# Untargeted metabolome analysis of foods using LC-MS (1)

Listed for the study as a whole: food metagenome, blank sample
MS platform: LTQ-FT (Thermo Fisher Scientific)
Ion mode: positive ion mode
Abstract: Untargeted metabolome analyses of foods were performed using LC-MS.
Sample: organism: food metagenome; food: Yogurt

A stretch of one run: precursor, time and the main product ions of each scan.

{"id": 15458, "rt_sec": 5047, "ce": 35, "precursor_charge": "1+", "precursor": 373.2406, "moz": [147.0157, 173.0940, 229.0757, 265.2859, 271.2007, 277.1537, 280.1926, 341.7825, 355.3613, 357.0558], "intensity": [6, 6, 9, 4, 6, 7, 5, 5, 100, 3]}

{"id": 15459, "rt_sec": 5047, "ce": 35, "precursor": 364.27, "moz": [148.0376, 162.9449, 168.8616, 237.2830, 304.3653, 305.0620, 322.2391, 346.2760, 347.0813, 355.3554], "intensity": [12, 18, 14, 13, 12, 55, 18, 100, 57, 24]}

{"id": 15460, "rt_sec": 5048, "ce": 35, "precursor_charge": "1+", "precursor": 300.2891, "moz": [101.8828, 104.0498, 156.1524, 198.8749, 222.2404, 223.0943, 231.7685, 265.3220, 269.3032, 283.1657], "intensity": [5, 100, 5, 6, 5, 6, 7, 13, 6, 38]}

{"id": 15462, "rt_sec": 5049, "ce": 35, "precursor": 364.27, "moz": [135.0966, 240.9178, 277.1752, 295.0692, 298.0741, 305.2960, 318.1940, 323.3179, 346.3394, 347.2607], "intensity": [29, 25, 30, 28, 65, 100, 22, 21, 50, 68]}

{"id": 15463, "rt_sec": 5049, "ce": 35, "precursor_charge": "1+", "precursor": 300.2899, "moz": [104.0073, 250.9467, 252.2109, 254.7618, 264.2782, 265.1777, 269.2111, 282.2468, 283.2277, 291.1359], "intensity": [70, 11, 17, 17, 12, 11, 46, 100, 59, 27]}

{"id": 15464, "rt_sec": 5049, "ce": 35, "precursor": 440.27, "moz": [265.1175, 277.2253, 353.1789, 387.1013, 394.1092, 405.1247, 408.9338, 421.7490, 422.3844, 423.2848], "intensity": [21, 17, 20, 32, 16, 27, 21, 43, 100, 32]}

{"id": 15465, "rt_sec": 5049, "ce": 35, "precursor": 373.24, "moz": [161.0875, 233.2728, 243.1307, 265.2786, 279.2322, 281.2388, 327.2108, 337.3778, 354.7643, 355.3759], "intensity": [11, 7, 8, 23, 7, 17, 9, 8, 19, 100]}

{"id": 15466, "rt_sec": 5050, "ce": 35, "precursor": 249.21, "moz": [94.9972, 100.9537, 114.8825, 116.9711, 172.9846, 175.1030, 191.0477, 193.0415, 231.0921], "intensity": [4, 4, 22, 11, 100, 3, 4, 4, 14]}

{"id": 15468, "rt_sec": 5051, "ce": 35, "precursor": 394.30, "moz": [340.3587, 359.1064, 363.1082, 376.3166], "intensity": [21, 54, 76, 100]}

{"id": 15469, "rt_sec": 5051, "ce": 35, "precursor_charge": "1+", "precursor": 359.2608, "moz": [265.1677, 340.7876, 341.3891], "intensity": [7, 8, 100]}

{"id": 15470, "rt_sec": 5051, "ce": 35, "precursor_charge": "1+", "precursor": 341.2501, "moz": [307.2461, 325.2455], "intensity": [7, 100]}

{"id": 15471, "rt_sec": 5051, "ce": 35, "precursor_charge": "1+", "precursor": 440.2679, "moz": [281.1045, 349.7877, 356.8033, 386.7114, 398.1725, 405.1062, 422.2532, 423.1329, 425.1844, 431.7214], "intensity": [13, 27, 13, 21, 13, 19, 100, 18, 13, 15]}

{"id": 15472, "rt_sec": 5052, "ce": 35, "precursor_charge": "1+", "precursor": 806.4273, "moz": [559.3648, 560.4493, 561.5880, 563.0848, 590.4456, 591.4926, 770.3593, 771.2870, 788.3143, 789.4438], "intensity": [7, 100, 32, 7, 14, 8, 8, 24, 53, 42]}

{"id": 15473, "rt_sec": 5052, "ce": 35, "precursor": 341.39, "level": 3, "moz": [120.9040, 145.0555, 173.0110, 201.5411, 233.2065, 247.2852, 251.2378, 287.4156, 305.3694, 323.3299], "intensity": [13, 10, 14, 13, 19, 18, 68, 16, 11, 100]}

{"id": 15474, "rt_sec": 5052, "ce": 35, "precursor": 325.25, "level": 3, "moz": [88.8860, 123.0579, 199.2251, 211.1374, 247.1540, 249.5706, 256.8336, 279.2111, 297.5410, 307.3657], "intensity": [5, 4, 6, 4, 23, 9, 3, 4, 10, 100]}

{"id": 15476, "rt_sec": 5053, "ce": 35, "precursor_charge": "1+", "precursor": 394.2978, "moz": [140.8994, 212.9461, 236.9390, 263.9196, 271.2819, 323.2409, 335.8291, 341.2723, 350.1000], "intensity": [8, 28, 9, 6, 14, 30, 22, 100, 32]}

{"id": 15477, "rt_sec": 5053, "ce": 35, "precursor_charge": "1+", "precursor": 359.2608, "moz": [247.2564, 251.2852, 323.3279, 341.3535], "intensity": [4, 20, 4, 100]}

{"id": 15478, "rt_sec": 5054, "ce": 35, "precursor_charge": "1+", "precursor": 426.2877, "moz": [199.1663, 242.0444, 245.0474, 308.0757, 336.3295, 351.1768, 407.1886, 408.2407, 409.2314, 414.3776], "intensity": [4, 4, 15, 4, 9, 4, 6, 100, 26, 4]}

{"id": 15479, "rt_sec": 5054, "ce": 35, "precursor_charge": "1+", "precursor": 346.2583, "moz": [140.9684, 251.2786, 275.0524, 279.2686, 293.1167, 297.2365, 311.1750, 328.2585, 328.9871, 334.3140], "intensity": [19, 45, 51, 60, 34, 24, 22, 100, 51, 20]}

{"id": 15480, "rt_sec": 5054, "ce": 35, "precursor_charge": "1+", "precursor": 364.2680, "moz": [169.1398, 225.2756, 301.2330, 305.0179, 314.7288, 316.1493, 325.8491, 328.3580, 346.2787, 347.2105], "intensity": [17, 25, 12, 36, 24, 11, 16, 17, 100, 31]}

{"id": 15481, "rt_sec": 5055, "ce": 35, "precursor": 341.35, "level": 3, "moz": [140.5714, 157.0572, 158.6209, 163.2256, 173.2044, 233.2265, 245.1599, 251.3412, 279.5161, 323.2689], "intensity": [9, 12, 14, 23, 13, 46, 18, 13, 12, 100]}

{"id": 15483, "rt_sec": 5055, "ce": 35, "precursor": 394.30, "moz": [212.8592, 228.8580, 271.1212, 306.3340, 333.3960, 341.2261, 374.1334, 375.9950, 377.2695], "intensity": [12, 28, 34, 26, 13, 100, 44, 85, 17]}

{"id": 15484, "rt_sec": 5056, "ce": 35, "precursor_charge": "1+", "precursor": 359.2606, "moz": [247.2393, 251.3070, 257.1161, 265.3182, 317.1831, 341.2108], "intensity": [7, 24, 4, 13, 4, 100]}

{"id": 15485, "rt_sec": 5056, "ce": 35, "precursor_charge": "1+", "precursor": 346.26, "moz": [155.0358, 237.0098, 239.1958, 279.2668, 293.3085, 297.1563, 310.1594, 315.2057, 328.0107, 329.0336], "intensity": [27, 41, 28, 80, 52, 49, 56, 40, 100, 48]}

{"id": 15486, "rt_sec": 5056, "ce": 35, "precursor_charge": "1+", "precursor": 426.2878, "moz": [281.2978, 282.2368, 336.3960, 370.1140, 377.2129, 384.2275, 407.7999, 408.4220, 409.2029, 411.1438], "intensity": [30, 35, 69, 30, 38, 16, 95, 100, 33, 16]}

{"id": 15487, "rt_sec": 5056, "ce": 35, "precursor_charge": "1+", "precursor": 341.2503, "moz": [247.2867, 325.2714], "intensity": [7, 100]}

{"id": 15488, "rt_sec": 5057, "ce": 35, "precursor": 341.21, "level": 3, "moz": [121.0640, 135.1532, 158.9473, 164.9249, 183.0457, 191.1459, 233.2804, 251.3950, 257.1523, 323.3478], "intensity": [12, 21, 19, 9, 10, 11, 25, 14, 18, 100]}

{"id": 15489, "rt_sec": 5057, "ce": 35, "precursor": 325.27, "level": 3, "moz": [122.9703, 130.8695, 169.0528, 170.9975, 210.9157, 231.2490, 247.3910, 249.4693, 279.1172, 307.3245], "intensity": [38, 30, 19, 61, 16, 18, 50, 48, 24, 100]}

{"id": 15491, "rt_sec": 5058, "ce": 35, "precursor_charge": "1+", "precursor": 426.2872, "moz": [272.2235, 357.2135, 373.9264, 385.9648, 390.6611, 395.4328, 398.1294, 398.9595, 408.1985, 409.4441], "intensity": [4, 4, 5, 4, 6, 6, 5, 8, 100, 17]}

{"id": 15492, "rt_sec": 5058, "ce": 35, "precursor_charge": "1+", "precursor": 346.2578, "moz": [123.0639, 153.0050, 168.9395, 213.9742, 235.2826, 253.2227, 279.2253, 310.3039, 328.1499, 329.0074], "intensity": [17, 14, 14, 16, 14, 19, 79, 42, 100, 70]}

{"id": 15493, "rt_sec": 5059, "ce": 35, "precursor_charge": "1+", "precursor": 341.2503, "moz": [307.3223, 325.3294], "intensity": [6, 100]}

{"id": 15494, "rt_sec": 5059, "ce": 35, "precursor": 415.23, "moz": [140.9611, 270.8556, 283.1376, 309.1017, 313.0231, 326.9876, 330.7620, 340.9840, 383.9249, 397.3134], "intensity": [17, 16, 18, 21, 20, 31, 30, 18, 20, 100]}

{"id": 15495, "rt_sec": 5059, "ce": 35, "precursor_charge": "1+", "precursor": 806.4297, "moz": [560.3502, 561.3399, 590.4038, 591.3339, 608.2695, 769.8735, 771.0142, 771.6619, 788.3956, 789.3958], "intensity": [100, 88, 30, 20, 15, 14, 28, 14, 58, 46]}

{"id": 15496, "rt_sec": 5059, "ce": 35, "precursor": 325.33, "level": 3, "moz": [121.0872, 135.1498, 159.0686, 173.1689, 184.8582, 247.2374, 251.3608, 276.9792, 297.1490, 307.3342], "intensity": [8, 17, 11, 9, 10, 41, 12, 31, 25, 100]}

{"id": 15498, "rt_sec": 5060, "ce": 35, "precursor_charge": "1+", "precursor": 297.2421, "moz": [182.9473, 211.1853, 239.2081, 243.3082, 261.1535, 279.2189], "intensity": [4, 3, 10, 5, 3, 100]}

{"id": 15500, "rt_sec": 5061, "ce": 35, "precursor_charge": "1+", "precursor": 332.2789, "moz": [112.9423, 141.0129, 160.9802, 169.1725, 183.0897, 204.9877, 265.0619, 300.8552, 313.9952, 315.1303], "intensity": [12, 30, 11, 11, 37, 17, 13, 16, 55, 100]}

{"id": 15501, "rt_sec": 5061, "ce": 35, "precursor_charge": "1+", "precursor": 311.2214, "moz": [138.9796, 147.9005, 195.1770, 209.1467, 211.2470, 225.1488, 251.2242, 253.0629, 275.3126, 293.2798], "intensity": [3, 3, 3, 4, 17, 6, 3, 4, 16, 100]}

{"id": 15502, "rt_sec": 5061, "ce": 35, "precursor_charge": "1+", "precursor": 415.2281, "moz": [285.2774, 311.3402, 313.3428, 326.8469, 355.0343, 369.4042, 384.0542, 396.4813, 397.3738, 398.1370], "intensity": [15, 17, 12, 12, 21, 45, 13, 18, 100, 15]}

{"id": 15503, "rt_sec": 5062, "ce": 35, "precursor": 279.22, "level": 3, "moz": [108.9981, 133.1185, 168.9149, 203.0317, 211.2914, 221.1358, 237.2046, 243.2774, 251.2273, 261.1528], "intensity": [8, 13, 13, 11, 9, 45, 34, 53, 8, 100]}

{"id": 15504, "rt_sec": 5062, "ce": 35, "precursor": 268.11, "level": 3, "moz": [212.1718, 252.1757], "intensity": [100, 6]}

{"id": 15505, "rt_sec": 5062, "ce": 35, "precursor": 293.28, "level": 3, "moz": [122.6665, 153.3983, 181.0815, 197.2928, 209.1606, 233.3954, 235.2621, 249.1809, 251.4944, 275.2437], "intensity": [9, 12, 7, 29, 23, 11, 38, 9, 11, 100]}

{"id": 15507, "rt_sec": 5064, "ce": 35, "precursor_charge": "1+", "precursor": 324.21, "moz": [212.1095, 268.1409], "intensity": [3, 100]}

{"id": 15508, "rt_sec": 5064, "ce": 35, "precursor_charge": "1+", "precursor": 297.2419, "moz": [197.1774, 211.0153, 221.1722, 239.2803, 279.1894], "intensity": [4, 5, 4, 13, 100]}

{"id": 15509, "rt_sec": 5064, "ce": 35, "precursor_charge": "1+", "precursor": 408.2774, "moz": [132.9704, 271.3289, 285.1059, 297.2629, 326.9087, 341.2856, 355.1080, 363.4373, 372.8291, 390.1327], "intensity": [23, 15, 27, 47, 30, 100, 35, 14, 35, 76]}

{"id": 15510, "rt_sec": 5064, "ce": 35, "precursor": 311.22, "moz": [163.0629, 251.2202, 253.0467, 275.2079, 293.2076], "intensity": [3, 4, 4, 14, 100]}

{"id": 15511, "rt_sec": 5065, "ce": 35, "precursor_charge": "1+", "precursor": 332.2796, "moz": [179.0862, 194.8633, 196.9059, 223.2322, 237.1091, 282.7935, 296.9725, 310.7050, 314.1328, 315.1879], "intensity": [92, 39, 38, 54, 45, 35, 46, 41, 100, 100]}

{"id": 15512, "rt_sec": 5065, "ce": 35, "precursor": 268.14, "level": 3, "moz": [212.0783, 252.2327], "intensity": [100, 4]}

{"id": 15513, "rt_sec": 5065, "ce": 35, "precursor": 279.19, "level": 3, "moz": [121.0093, 149.1194, 165.1613, 168.9271, 173.1879, 196.5790, 207.2609, 221.1717, 243.2314, 261.2564], "intensity": [12, 9, 8, 23, 8, 9, 9, 28, 21, 100]}

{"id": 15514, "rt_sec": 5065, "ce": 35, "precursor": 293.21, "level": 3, "moz": [122.7834, 165.0202, 197.0165, 207.2722, 209.1371, 233.3114, 235.0752, 251.0925, 265.1526, 275.2348], "intensity": [11, 10, 19, 12, 15, 16, 54, 15, 20, 100]}

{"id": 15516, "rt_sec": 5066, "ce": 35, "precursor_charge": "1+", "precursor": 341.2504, "moz": [135.0329, 217.0364, 247.2542, 305.3607, 322.7317, 323.3571], "intensity": [3, 3, 9, 3, 4, 100]}

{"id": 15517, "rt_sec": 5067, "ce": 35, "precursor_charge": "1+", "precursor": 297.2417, "moz": [138.9684, 199.0973, 210.9685, 279.2703], "intensity": [4, 3, 5, 100]}

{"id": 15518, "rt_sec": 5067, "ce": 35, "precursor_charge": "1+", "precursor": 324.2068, "moz": [268.1553], "intensity": [100]}

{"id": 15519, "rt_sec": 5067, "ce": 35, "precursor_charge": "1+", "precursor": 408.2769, "moz": [243.0661, 313.2753, 319.1984, 323.3847, 341.3428, 355.4167, 359.0652, 390.4021, 391.2165, 399.4463], "intensity": [21, 20, 38, 39, 84, 24, 50, 100, 38, 22]}

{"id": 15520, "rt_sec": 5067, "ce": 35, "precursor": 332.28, "moz": [157.1377, 209.0374, 213.0497, 223.1030, 224.8695, 279.1402, 297.2880, 304.2726, 314.2059, 314.9280], "intensity": [11, 43, 14, 17, 27, 100, 37, 11, 49, 38]}

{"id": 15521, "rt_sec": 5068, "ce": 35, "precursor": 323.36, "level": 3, "moz": [108.8642, 140.9150, 169.0563, 182.9218, 197.0801, 245.1974, 247.2757, 287.5349, 301.5812, 305.3046], "intensity": [23, 17, 38, 15, 27, 30, 37, 16, 13, 100]}

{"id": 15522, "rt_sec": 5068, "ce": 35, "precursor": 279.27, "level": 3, "moz": [148.9410, 169.1616, 183.0381, 203.1424, 221.3906, 223.2353, 233.4648, 237.2841, 243.0141, 261.2846], "intensity": [24, 17, 44, 31, 50, 20, 24, 34, 54, 100]}

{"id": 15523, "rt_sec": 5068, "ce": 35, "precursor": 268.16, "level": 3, "moz": [212.0682, 252.2063], "intensity": [100, 7]}

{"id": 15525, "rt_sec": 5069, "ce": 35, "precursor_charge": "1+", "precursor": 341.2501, "moz": [107.0019, 138.9612, 157.0687, 217.0569, 243.2510, 244.8088, 257.1274, 323.3214], "intensity": [9, 4, 5, 8, 8, 4, 4, 100]}

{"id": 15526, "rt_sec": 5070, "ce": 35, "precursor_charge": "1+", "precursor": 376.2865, "moz": [200.9904, 213.1082, 264.1867, 270.9510, 272.2549, 301.1276, 316.7072, 341.2441, 359.1898], "intensity": [6, 7, 4, 4, 35, 11, 6, 100, 34]}

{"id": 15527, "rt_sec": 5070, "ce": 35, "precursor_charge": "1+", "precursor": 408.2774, "moz": [167.0502, 216.0272, 271.1758, 287.0258, 341.2895, 349.1955, 362.8493, 367.3383, 390.0250, 391.0213], "intensity": [10, 14, 16, 10, 100, 32, 13, 27, 69, 35]}
